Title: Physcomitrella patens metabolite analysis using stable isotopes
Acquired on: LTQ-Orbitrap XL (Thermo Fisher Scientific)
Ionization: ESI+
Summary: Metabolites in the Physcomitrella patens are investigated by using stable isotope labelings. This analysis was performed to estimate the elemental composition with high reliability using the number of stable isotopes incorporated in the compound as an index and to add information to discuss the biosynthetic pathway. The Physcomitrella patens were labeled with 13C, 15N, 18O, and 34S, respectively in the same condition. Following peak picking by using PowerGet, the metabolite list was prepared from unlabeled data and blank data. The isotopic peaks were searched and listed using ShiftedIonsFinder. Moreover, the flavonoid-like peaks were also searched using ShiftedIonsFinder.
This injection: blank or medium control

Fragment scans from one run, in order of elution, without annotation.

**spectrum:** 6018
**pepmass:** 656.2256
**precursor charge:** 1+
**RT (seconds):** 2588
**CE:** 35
207.1617 <595>; 223.1795 <1631>; 267.1462 <789>; 281.1254 <650>; 355.0602 <5264>;
370.9918 <10000>; 429.1470 <866>; 444.9401 <4077>; 592.4774 <1178>; 637.5805 <861>
//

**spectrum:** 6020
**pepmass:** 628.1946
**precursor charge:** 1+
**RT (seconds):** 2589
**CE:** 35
191.0175 <506>; 207.0491 <1793>; 223.0309 <4216>; 355.0708 <2156>; 370.9298 <10000>;
444.8864 <4004>; 591.7954 <657>; 592.6970 <3562>; 609.0762 <485>; 610.0872 <1256>
//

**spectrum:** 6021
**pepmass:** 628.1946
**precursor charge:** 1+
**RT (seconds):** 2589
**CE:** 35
222.9621 <3601>; 224.1109 <2125>; 355.3705 <2576>; 356.2166 <5356>; 370.9835 <6958>;
371.8629 <8730>; 445.8866 <6460>; 566.1433 <2410>; 593.3569 <10000>; 611.1117 <8276>
//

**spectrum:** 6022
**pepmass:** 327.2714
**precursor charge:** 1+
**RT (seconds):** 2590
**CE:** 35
143.0527 <305>; 213.1342 <671>; 227.1813 <404>; 250.9670 <682>; 291.0922 <454>;
309.2288 <10000>
//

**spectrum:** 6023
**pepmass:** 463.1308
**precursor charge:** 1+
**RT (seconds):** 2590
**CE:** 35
192.9176 <1957>; 207.1848 <1560>; 371.1812 <1899>; 399.1052 <1997>; 417.4753 <1953>;
422.2532 <9761>; 427.1780 <2057>; 439.2425 <1615>; 445.1117 <10000>; 448.1938 <1438>
//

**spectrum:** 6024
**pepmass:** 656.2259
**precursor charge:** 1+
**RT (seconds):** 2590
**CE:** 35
223.1062 <1757>; 267.1497 <981>; 281.0928 <629>; 296.8780 <493>; 355.1044 <3748>;
370.9862 <10000>; 428.9010 <1318>; 445.0072 <3430>; 592.7453 <1100>; 637.6218 <889>
//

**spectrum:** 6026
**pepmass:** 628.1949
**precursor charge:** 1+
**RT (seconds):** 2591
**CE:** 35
191.0402 <520>; 207.1932 <1639>; 223.0687 <3567>; 355.0878 <1969>; 370.9028 <10000>;
374.4133 <474>; 444.8637 <3643>; 592.6291 <3535>; 608.8654 <807>; 609.9307 <1046>
//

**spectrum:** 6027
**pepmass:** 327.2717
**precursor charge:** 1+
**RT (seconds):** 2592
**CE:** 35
213.2086 <636>; 249.1897 <1271>; 255.0508 <396>; 281.2312 <454>; 291.2884 <398>;
309.2034 <10000>
//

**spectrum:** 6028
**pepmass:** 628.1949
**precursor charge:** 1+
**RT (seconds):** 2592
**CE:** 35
223.0119 <6885>; 224.1472 <3306>; 355.1688 <6255>; 356.1642 <4653>; 371.0629 <8921>;
371.9871 <10000>; 445.8817 <5361>; 593.2155 <3906>; 593.8927 <8291>; 611.3557 <5425>
//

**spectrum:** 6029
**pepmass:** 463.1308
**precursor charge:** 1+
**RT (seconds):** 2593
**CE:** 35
193.2166 <2253>; 194.1700 <1840>; 382.2809 <1432>; 399.4006 <1805>; 416.9554 <4875>;
422.1725 <8979>; 427.1469 <1721>; 444.7124 <10000>; 445.3416 <6924>; 461.1931 <1597>
//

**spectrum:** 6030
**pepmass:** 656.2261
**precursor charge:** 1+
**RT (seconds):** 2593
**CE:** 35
207.1485 <515>; 223.1413 <1643>; 355.0981 <3530>; 371.0438 <10000>; 428.9299 <677>;
444.9725 <3025>; 574.4828 <715>; 592.6363 <1842>; 637.6065 <936>; 638.3059 <932>
//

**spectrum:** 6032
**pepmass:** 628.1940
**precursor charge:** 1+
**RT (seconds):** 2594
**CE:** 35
191.1365 <513>; 207.0916 <1547>; 223.0581 <4045>; 240.7344 <740>; 355.1297 <1886>;
370.9834 <10000>; 444.9606 <3435>; 592.0740 <637>; 592.7282 <3555>; 610.0422 <1079>
//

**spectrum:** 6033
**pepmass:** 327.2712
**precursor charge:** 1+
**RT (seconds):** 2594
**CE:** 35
155.1067 <449>; 213.0439 <419>; 250.9600 <334>; 281.2003 <351>; 291.1931 <364>;
309.2105 <10000>
//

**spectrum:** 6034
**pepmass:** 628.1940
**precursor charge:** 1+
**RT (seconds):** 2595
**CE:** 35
222.9997 <4268>; 224.1209 <2856>; 355.1540 <2517>; 370.9208 <6675>; 371.9008 <10000>;
446.1904 <3330>; 583.1550 <3086>; 593.5013 <6479>; 610.8235 <7764>; 611.5342 <2418>
//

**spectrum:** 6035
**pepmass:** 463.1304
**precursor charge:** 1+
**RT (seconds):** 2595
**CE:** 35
195.0251 <1093>; 207.1770 <1151>; 209.0754 <1677>; 381.3711 <1479>; 399.3352 <1504>;
416.7446 <2759>; 422.2990 <7124>; 427.3482 <2084>; 444.8582 <10000>; 445.7690 <2520>
//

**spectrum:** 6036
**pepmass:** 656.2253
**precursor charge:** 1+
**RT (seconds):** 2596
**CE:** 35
223.0666 <2676>; 267.1231 <767>; 297.1514 <584>; 355.1386 <4216>; 371.0674 <10000>;
429.1247 <875>; 444.9102 <4109>; 592.7842 <1987>; 610.3616 <576>; 638.3984 <643>
//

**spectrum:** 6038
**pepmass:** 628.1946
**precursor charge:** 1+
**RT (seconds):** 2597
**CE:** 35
207.1401 <1658>; 223.0923 <3586>; 355.1812 <1857>; 370.9539 <10000>; 388.6718 <663>;
444.8901 <3440>; 591.9341 <628>; 592.8145 <3381>; 609.6752 <988>; 610.5472 <477>
//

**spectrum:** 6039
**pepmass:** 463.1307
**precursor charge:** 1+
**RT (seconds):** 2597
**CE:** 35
194.1362 <1888>; 209.0760 <2192>; 371.0356 <2372>; 399.2789 <2469>; 416.7746 <1986>;
422.1962 <9429>; 427.2810 <2178>; 439.7876 <2129>; 444.6773 <7725>; 445.3605 <10000>
//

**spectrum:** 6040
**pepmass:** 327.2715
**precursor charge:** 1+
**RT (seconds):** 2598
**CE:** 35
213.2194 <512>; 227.2084 <487>; 249.2813 <952>; 251.0343 <430>; 254.9928 <406>;
281.2384 <331>; 285.7133 <319>; 291.2347 <486>; 309.2485 <10000>
//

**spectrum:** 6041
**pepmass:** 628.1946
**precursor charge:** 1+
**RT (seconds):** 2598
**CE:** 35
223.1010 <4812>; 355.3128 <3164>; 356.2072 <3699>; 371.0453 <5488>; 371.9707 <9736>;
445.9302 <5449>; 547.3596 <2839>; 593.7751 <10000>; 610.7936 <6948>; 611.5201 <2498>
//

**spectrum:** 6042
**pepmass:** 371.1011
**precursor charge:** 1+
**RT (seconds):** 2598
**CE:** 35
355.1420 <10000>
//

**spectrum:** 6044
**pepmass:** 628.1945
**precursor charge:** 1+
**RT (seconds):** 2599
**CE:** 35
207.1133 <2078>; 223.0765 <3928>; 240.2452 <704>; 355.1042 <2112>; 370.9299 <10000>;
444.9667 <3533>; 592.0407 <811>; 592.7570 <2581>; 609.4859 <631>; 610.2958 <950>
//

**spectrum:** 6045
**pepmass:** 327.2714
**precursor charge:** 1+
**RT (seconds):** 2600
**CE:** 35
155.1486 <309>; 213.1667 <622>; 227.0857 <616>; 249.2894 <1083>; 250.9390 <500>;
281.1902 <450>; 291.2564 <314>; 309.2185 <10000>
//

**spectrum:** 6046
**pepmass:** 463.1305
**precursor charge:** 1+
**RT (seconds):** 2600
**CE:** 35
193.1211 <1847>; 194.0536 <1628>; 371.0424 <2131>; 399.9435 <2396>; 403.2926 <1649>;
417.1051 <2251>; 422.2300 <10000>; 444.3097 <2157>; 445.0763 <8018>; 445.9617 <1609>
//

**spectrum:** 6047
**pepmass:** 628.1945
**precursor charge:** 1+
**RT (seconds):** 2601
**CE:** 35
223.2369 <1533>; 355.0721 <2484>; 356.1678 <3123>; 370.9232 <3079>; 372.0012 <10000>;
445.3797 <1700>; 446.0560 <1169>; 583.1502 <1689>; 593.6180 <3887>; 611.3502 <3269>
//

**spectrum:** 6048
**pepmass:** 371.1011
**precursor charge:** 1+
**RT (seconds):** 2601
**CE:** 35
325.1094 <357>; 353.2462 <485>; 355.0316 <10000>
//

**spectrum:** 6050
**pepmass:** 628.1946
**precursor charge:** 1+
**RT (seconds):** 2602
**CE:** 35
207.1826 <2067>; 223.0854 <3535>; 355.0991 <2280>; 370.9239 <10000>; 372.0078 <527>;
445.0875 <4221>; 591.9554 <679>; 592.6236 <4463>; 609.0290 <713>; 610.1417 <1399>
//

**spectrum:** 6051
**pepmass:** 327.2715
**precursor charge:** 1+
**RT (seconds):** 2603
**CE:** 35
213.1242 <520>; 227.0602 <541>; 249.2174 <825>; 251.1075 <626>; 281.1888 <398>;
285.8849 <332>; 291.2799 <417>; 309.2020 <10000>
//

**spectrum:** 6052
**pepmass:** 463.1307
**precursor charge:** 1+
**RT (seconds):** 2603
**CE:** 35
193.1145 <2690>; 194.0700 <1488>; 375.4020 <1956>; 399.3151 <2429>; 400.2351 <2489>;
403.0481 <1609>; 416.8933 <3145>; 422.1441 <8301>; 427.3622 <2211>; 445.1804 <10000>
//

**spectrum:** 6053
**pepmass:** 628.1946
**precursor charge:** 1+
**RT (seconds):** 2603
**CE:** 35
208.1978 <2996>; 224.2570 <3865>; 354.7162 <3015>; 356.0469 <4631>; 370.9861 <7993>;
371.8992 <10000>; 446.0549 <3093>; 593.3153 <7075>; 610.5707 <6040>; 611.4374 <4729>
//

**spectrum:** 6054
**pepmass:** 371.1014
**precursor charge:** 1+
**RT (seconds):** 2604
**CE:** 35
325.2089 <323>; 353.3105 <304>; 355.0380 <10000>
//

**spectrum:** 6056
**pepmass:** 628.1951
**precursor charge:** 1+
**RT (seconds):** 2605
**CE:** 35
190.9978 <424>; 207.1744 <2485>; 223.1613 <4270>; 355.1098 <2059>; 371.0086 <10000>;
444.8944 <3862>; 563.2119 <487>; 592.6558 <4197>; 593.5234 <627>; 609.9749 <1140>
//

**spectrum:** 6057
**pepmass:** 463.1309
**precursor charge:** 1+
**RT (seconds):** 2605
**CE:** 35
149.1092 <1436>; 193.1931 <1854>; 195.1860 <1445>; 207.0573 <3284>; 210.0587 <1416>;
308.0463 <1932>; 399.1338 <3130>; 422.2108 <7061>; 444.7883 <10000>; 445.6527 <2491>
//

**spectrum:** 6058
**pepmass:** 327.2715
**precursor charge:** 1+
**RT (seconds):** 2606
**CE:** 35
227.0666 <536>; 249.2832 <992>; 250.9788 <421>; 281.0257 <501>; 285.6978 <395>;
291.2668 <420>; 309.2044 <10000>
//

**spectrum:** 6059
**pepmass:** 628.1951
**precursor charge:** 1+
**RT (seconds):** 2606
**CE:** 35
223.0627 <2903>; 356.1600 <3577>; 370.9655 <6260>; 372.0320 <8145>; 445.1514 <2103>;
565.1233 <2052>; 593.3925 <4402>; 594.0833 <2959>; 610.3128 <6953>; 611.1865 <10000>
//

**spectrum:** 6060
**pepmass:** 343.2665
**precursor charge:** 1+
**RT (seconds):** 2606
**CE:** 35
123.0279 <403>; 175.0726 <413>; 247.2308 <421>; 249.1202 <464>; 297.0488 <314>;
298.1733 <586>; 301.2432 <971>; 307.2003 <792>; 325.2060 <10000>
//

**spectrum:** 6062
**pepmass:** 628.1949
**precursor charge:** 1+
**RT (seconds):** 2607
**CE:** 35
207.1018 <2374>; 223.1644 <3794>; 355.1136 <2639>; 370.9158 <10000>; 371.9796 <525>;
444.8616 <4412>; 591.4456 <599>; 592.7344 <4001>; 608.9367 <724>; 610.0076 <1345>
//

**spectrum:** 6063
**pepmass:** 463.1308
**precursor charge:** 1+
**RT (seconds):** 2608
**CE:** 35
193.1098 <1443>; 194.1782 <3064>; 207.1889 <2444>; 399.1615 <2861>; 400.0538 <1902>;
403.3598 <1907>; 417.2501 <1964>; 422.1557 <7261>; 444.4579 <2412>; 445.2172 <10000>
//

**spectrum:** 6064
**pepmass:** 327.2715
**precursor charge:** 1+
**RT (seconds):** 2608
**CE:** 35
213.1212 <660>; 227.1739 <361>; 249.2162 <862>; 251.0651 <368>; 291.2351 <343>;
309.2939 <10000>
//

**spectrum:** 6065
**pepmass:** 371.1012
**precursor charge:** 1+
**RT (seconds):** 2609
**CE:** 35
325.2086 <312>; 353.2286 <310>; 355.0469 <10000>
//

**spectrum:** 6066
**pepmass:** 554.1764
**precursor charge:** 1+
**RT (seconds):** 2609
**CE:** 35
352.3661 <3635>; 371.0135 <6831>; 472.9129 <5640>; 490.6683 <3352>; 491.3018 <7358>;
493.7461 <4009>; 507.8656 <4683>; 520.5914 <2915>; 535.4387 <10000>; 536.3687 <6221>
//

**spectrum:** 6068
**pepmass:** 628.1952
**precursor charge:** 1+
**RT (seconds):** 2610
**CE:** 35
207.0851 <2438>; 223.0861 <3972>; 355.1356 <2563>; 370.9902 <10000>; 444.8663 <3574>;
592.1469 <1721>; 592.8940 <3196>; 608.3263 <558>; 609.0513 <591>; 610.4772 <1190>
//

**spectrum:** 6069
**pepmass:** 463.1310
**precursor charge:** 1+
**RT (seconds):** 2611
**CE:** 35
193.0361 <980>; 193.9061 <1357>; 195.1904 <1515>; 207.0615 <1020>; 334.7999 <1254>;
375.3796 <1991>; 405.3633 <1423>; 422.2140 <3674>; 426.9554 <979>; 444.8135 <10000>
//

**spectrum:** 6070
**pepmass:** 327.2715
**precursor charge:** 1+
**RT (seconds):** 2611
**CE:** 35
143.0877 <301>; 213.2361 <569>; 227.1729 <388>; 249.2979 <980>; 250.9601 <574>;
281.1626 <548>; 285.2770 <317>; 291.1932 <506>; 309.2239 <10000>
//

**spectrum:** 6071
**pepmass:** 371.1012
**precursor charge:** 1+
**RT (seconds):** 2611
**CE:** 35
258.9778 <348>; 325.2146 <307>; 353.1806 <401>; 355.0471 <10000>
//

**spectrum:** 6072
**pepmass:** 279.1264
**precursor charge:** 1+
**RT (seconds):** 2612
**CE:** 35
193.1578 <6470>; 204.9747 <997>; 207.0395 <1833>; 209.1727 <1365>; 221.0652 <4517>;
235.0908 <10000>; 243.2382 <963>; 252.9743 <1636>; 261.1898 <1669>; 263.1287 <5107>
//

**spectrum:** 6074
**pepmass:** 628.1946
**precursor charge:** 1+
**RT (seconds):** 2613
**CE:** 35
190.9946 <475>; 207.1408 <2435>; 223.1302 <3950>; 355.1511 <2549>; 370.9349 <10000>;
444.9943 <4180>; 592.6259 <4363>; 608.3975 <487>; 609.2438 <1445>; 610.1783 <1475>
//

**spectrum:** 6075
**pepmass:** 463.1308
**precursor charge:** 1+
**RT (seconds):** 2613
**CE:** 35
193.1279 <1218>; 194.1340 <1005>; 375.3730 <1301>; 382.2520 <1212>; 416.9636 <2028>;
422.2769 <3245>; 427.2001 <1702>; 442.0906 <1188>; 444.3513 <1232>; 445.1008 <10000>
//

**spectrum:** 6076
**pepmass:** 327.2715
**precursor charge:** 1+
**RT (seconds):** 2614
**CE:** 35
213.2070 <621>; 227.1003 <378>; 249.2282 <1059>; 251.0500 <504>; 281.0635 <466>;
285.8300 <325>; 291.1370 <471>; 309.2832 <10000>
//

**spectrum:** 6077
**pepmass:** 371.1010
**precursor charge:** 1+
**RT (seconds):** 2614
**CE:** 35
353.3202 <383>; 355.1089 <10000>
//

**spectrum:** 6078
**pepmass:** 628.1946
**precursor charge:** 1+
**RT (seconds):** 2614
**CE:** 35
223.1978 <2078>; 224.0006 <2832>; 371.1677 <4609>; 372.1044 <10000>; 445.8392 <4849>;
565.1800 <1898>; 583.2634 <3005>; 593.2127 <6309>; 593.8536 <2188>; 610.5682 <3396>
//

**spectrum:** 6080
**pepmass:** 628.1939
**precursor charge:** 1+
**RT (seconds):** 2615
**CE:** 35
191.0544 <721>; 207.1375 <2065>; 223.1564 <4219>; 355.0693 <2338>; 370.9562 <10000>;
444.9429 <4177>; 592.5061 <4509>; 608.8502 <1292>; 609.5667 <853>; 610.2883 <824>
//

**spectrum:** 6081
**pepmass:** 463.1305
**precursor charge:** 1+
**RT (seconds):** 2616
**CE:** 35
194.0814 <1092>; 207.0715 <1028>; 399.4235 <2048>; 403.0945 <851>; 405.4875 <1002>;
417.1449 <1538>; 422.2191 <4189>; 427.1744 <2361>; 444.7860 <10000>; 445.5442 <3145>
//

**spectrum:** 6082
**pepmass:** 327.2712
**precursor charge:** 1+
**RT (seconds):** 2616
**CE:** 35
213.1453 <653>; 227.2184 <544>; 249.2417 <1209>; 250.9472 <828>; 281.1029 <373>;
309.2237 <10000>
//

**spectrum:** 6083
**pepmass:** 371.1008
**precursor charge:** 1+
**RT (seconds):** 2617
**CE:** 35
353.1576 <406>; 355.0177 <10000>
//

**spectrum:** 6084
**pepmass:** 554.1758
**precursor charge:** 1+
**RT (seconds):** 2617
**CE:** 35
371.0038 <6709>; 455.1589 <2261>; 473.0255 <3491>; 491.3437 <10000>; 494.7082 <2218>;
507.9374 <2317>; 517.2649 <3906>; 535.2853 <3916>; 536.2788 <3860>; 537.4307 <2341>
//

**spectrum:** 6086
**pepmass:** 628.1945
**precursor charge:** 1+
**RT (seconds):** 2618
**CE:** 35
191.0823 <754>; 207.1194 <1877>; 223.0537 <4619>; 355.0715 <2700>; 370.9103 <10000>;
444.9704 <4094>; 592.3607 <1691>; 593.0046 <1947>; 609.3417 <710>; 610.1551 <791>
//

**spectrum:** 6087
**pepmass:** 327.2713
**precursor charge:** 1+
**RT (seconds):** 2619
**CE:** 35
213.0857 <450>; 227.1733 <502>; 249.2161 <869>; 250.9917 <547>; 281.1051 <357>;
291.2816 <415>; 309.2363 <10000>
//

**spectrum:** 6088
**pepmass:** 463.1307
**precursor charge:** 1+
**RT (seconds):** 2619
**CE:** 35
193.0863 <1183>; 193.9774 <1385>; 207.0280 <1565>; 209.1737 <1256>; 281.2896 <1239>;
380.7473 <1670>; 405.3708 <1436>; 422.1647 <2168>; 427.2099 <1702>; 445.0039 <10000>
//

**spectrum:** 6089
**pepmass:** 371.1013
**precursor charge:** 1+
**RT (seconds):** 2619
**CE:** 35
353.2742 <564>; 355.0864 <10000>
//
